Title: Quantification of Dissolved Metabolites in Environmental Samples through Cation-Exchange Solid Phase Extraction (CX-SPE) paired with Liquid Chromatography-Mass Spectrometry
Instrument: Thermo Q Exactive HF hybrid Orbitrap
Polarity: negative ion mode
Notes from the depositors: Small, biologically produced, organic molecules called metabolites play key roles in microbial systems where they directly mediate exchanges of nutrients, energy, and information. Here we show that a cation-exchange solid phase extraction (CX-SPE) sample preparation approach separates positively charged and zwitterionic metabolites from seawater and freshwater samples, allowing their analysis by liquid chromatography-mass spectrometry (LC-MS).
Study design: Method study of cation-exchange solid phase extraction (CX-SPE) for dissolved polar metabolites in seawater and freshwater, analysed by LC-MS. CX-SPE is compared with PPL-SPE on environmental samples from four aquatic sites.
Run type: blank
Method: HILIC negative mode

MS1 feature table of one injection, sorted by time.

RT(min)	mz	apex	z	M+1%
0.05	225.046	2.9e5	-	-
0.05	197.015	2.1e5	-	-
0.05	148.112	1.8e5	-	-
0.05	135.035	8.3e4	-	-
0.05	172.007	4.8e4	-	-
0.05	64.969	4.6e4	-	-
0.07	244.065	3.0e5	-	-
0.07	224.038	2.0e5	-	-
0.07	198.022	1.5e5	-	-
0.07	242.049	1.4e5	-	-
0.07	212.878	1.3e5	-	-
0.07	211.276	1.2e5	-	-
0.07	91.042	8.4e4	-	-
0.07	158.992	5.0e4	-	-
0.07	150.022	4.4e4	-	-
0.07	155.004	4.3e4	-	-
0.10	89.013	3.1e5	-	-
0.10	97.003	9.9e4	-	-
0.10	101.982	6.3e4	-	-
0.13	72.992	2.0e5	-	-
0.13	115.920	1.1e5	-	-
0.13	63.991	9.5e4	-	-
0.13	98.955	9.2e4	-	-
0.13	68.024	7.1e4	-	-
0.13	112.003	6.5e4	-	-
0.13	113.023	5.2e4	-	-
0.15	115.003	2.2e5	-	-
0.15	112.998	1.6e5	-	-
0.15	165.019	1.5e5	-	-
0.15	71.013	1.4e5	-	-
0.15	85.040	1.4e5	-	-
0.15	112.985	1.3e5	-	-
0.15	112.014	1.2e5	-	-
0.15	87.019	1.0e5	-	-
0.15	110.071	1.0e5	-	-
0.15	82.960	8.5e4	-	-
0.15	100.003	8.3e4	-	-
0.15	99.008	7.3e4	-	-
0.15	122.024	5.7e4	-	-
0.15	129.018	5.6e4	-	-
0.15	128.009	4.4e4	-	-
0.16	210.078	1.7e5	-	-
0.16	195.906	1.7e5	-	-
0.16	155.036	8.7e4	-	-
0.16	123.019	5.7e4	-	-
0.16	191.057	5.6e4	-	-
0.16	159.030	5.1e4	-	-
0.16	215.094	4.5e4	-	-
0.18	122.035	3.0e5	-	-
0.18	89.013	2.2e5	-	-
0.18	202.073	1.6e5	-	-
0.18	160.051	1.4e5	-	-
0.18	228.089	1.2e5	-	-
0.18	148.062	1.1e5	-	-
0.18	223.073	8.1e4	-	-
0.18	146.024	8.0e4	-	-
0.18	142.040	7.8e4	-	-
0.18	201.089	7.0e4	-	-
0.18	176.057	5.7e4	-	-
0.18	255.100	5.3e4	-	-
0.18	131.043	5.1e4	-	-
0.18	115.050	4.9e4	-	-
0.18	147.056	4.8e4	-	-
0.18	169.834	4.2e4	-	-
0.18	137.071	4.2e4	-	-
0.20	240.089	4.5e4	-	-
0.20	257.116	4.1e4	-	-
0.20	135.044	4.1e4	-	-
0.20	103.039	4.0e4	-	-
0.20	148.070	3.8e4	-	-
0.20	127.039	3.7e4	-	-
0.21	96.008	2.1e5	-	-
0.21	113.035	1.3e5	-	-
0.21	79.029	1.1e5	-	-
0.21	61.027	7.7e4	-	-
0.21	171.102	6.3e4	-	-
0.23	100.985	3.3e5	-	-
0.23	96.976	3.1e5	-	-
0.23	166.957	6.4e4	-	-
0.23	215.010	5.0e4	-	-
0.23	228.932	4.0e4	-	-
0.24	95.060	7.7e4	-	-
0.24	61.036	6.9e4	-	-
0.24	170.082	4.3e4	-	-
0.24	119.036	4.2e4	-	-
0.24	152.082	4.1e4	-	-
0.24	123.030	4.0e4	-	-
0.26	104.024	9.0e4	-	-
0.26	93.020	4.0e4	-	-
0.26	112.051	3.9e4	-	-
0.28	61.116	1.7e5	-	-
0.28	94.040	9.4e4	-	-
0.28	66.017	5.3e4	-	-
0.28	180.077	4.2e4	-	-
0.29	122.967	1.8e5	-	-
0.29	128.034	1.1e5	-	-
0.29	239.113	4.9e4	-	-
0.31	272.019	1.7e5	-	-
0.31	188.939	8.8e4	-	-
0.31	312.012	7.9e4	-	-
0.31	119.034	4.6e4	-	-
0.31	168.030	3.8e4	-	-
0.32	100.039	2.2e5	-	-
0.32	114.019	1.4e5	-	-
0.32	156.066	8.9e4	-	-
0.32	227.295	6.5e4	-	-
0.32	242.105	5.4e4	-	-
0.32	115.014	4.5e4	-	-
0.32	97.003	4.4e4	-	-
0.32	119.048	4.0e4	-	-
0.34	229.063	7.4e4	-	-
0.34	136.991	6.0e4	-	-
0.34	113.060	5.6e4	-	-
0.34	264.006	4.2e4	-	-
0.36	167.053	1.3e5	-	-
0.36	145.983	4.4e4	-	-
0.38	61.001	2.7e5	-	-
0.38	184.109	9.0e4	-	-
0.38	147.019	5.4e4	-	-
0.38	166.014	4.1e4	-	-
0.41	72.008	1.9e5	-	-
0.42	96.008	1.6e5	-	-
0.42	227.286	5.7e4	-	-
0.42	312.172	4.8e4	-	-
0.42	126.904	4.6e4	-	-
0.44	76.987	1.7e5	-	-
0.44	226.109	1.2e5	-	-
0.44	269.104	4.2e4	-	-
0.44	180.077	4.2e4	-	-
0.47	183.067	1.5e5	-	-
0.47	242.105	5.2e4	-	-
0.47	159.030	5.0e4	-	-
0.47	129.045	4.2e4	-	-
0.47	421.170	4.1e4	-	-
0.47	225.077	4.1e4	-	-
0.47	139.062	3.7e4	-	-
0.48	101.060	1.5e5	-	-
0.48	173.046	1.2e5	-	-
0.48	115.029	1.1e5	-	-
0.48	212.016	6.8e4	-	-
0.48	121.059	6.2e4	-	-
0.48	172.051	5.0e4	-	-
0.48	134.054	4.6e4	-	-
0.48	151.051	4.4e4	-	-
0.48	164.057	4.4e4	-	-
0.48	103.029	4.1e4	-	-
0.50	84.019	1.0e5	-	-
0.50	95.975	1.0e5	-	-
0.50	150.030	6.1e4	-	-
0.50	178.054	4.7e4	-	-
0.50	198.954	3.8e4	-	-
0.52	199.062	6.5e4	-	-
0.52	200.057	6.0e4	-	-
0.52	179.057	5.7e4	-	-
0.53	177.078	3.3e5	-	-
0.53	111.055	3.3e5	-	-
0.53	175.062	3.2e5	-	-
0.53	96.056	3.1e5	-	-
0.53	144.056	3.1e5	-	-
0.53	93.008	3.0e5	-	-
0.53	172.062	3.0e5	-	-
0.53	162.067	2.9e5	-	-
0.53	162.078	2.9e5	-	-
0.53	135.067	2.7e5	-	-
0.53	108.056	2.6e5	-	-
0.53	134.071	2.6e5	-	-
0.53	173.083	2.5e5	-	-
0.53	146.072	2.5e5	-	-
0.53	116.024	2.5e5	-	-
0.53	189.078	2.4e5	-	-
0.53	138.066	2.4e5	-	-
0.53	198.078	2.4e5	-	-
0.53	108.019	2.2e5	-	-
0.53	161.083	2.1e5	-	-
0.53	149.046	2.1e5	-	-
0.53	97.040	2.0e5	-	-
0.53	100.039	2.0e5	-	-
0.53	69.008	1.9e5	-	-
0.53	121.040	1.8e5	-	-
0.53	160.062	1.7e5	-	-
0.53	216.089	1.6e5	-	-
0.53	104.024	1.6e5	-	-
0.53	79.029	1.6e5	-	-
0.53	225.089	1.6e5	-	-
0.53	174.078	1.6e5	-	-
0.53	161.046	1.5e5	-	-
0.53	184.062	1.5e5	-	-
0.53	158.046	1.5e5	-	-
0.53	148.062	1.5e5	-	-
0.53	190.073	1.5e5	-	-
0.53	119.060	1.5e5	-	-
0.53	111.019	1.5e5	-	-
0.53	188.094	1.4e5	-	-
0.53	146.035	1.4e5	-	-
0.53	94.040	1.4e5	-	-
0.53	188.057	1.3e5	-	-
0.53	201.078	1.3e5	-	-
0.53	156.056	1.2e5	-	-
0.53	191.094	1.2e5	-	-
0.53	174.067	1.2e5	-	-
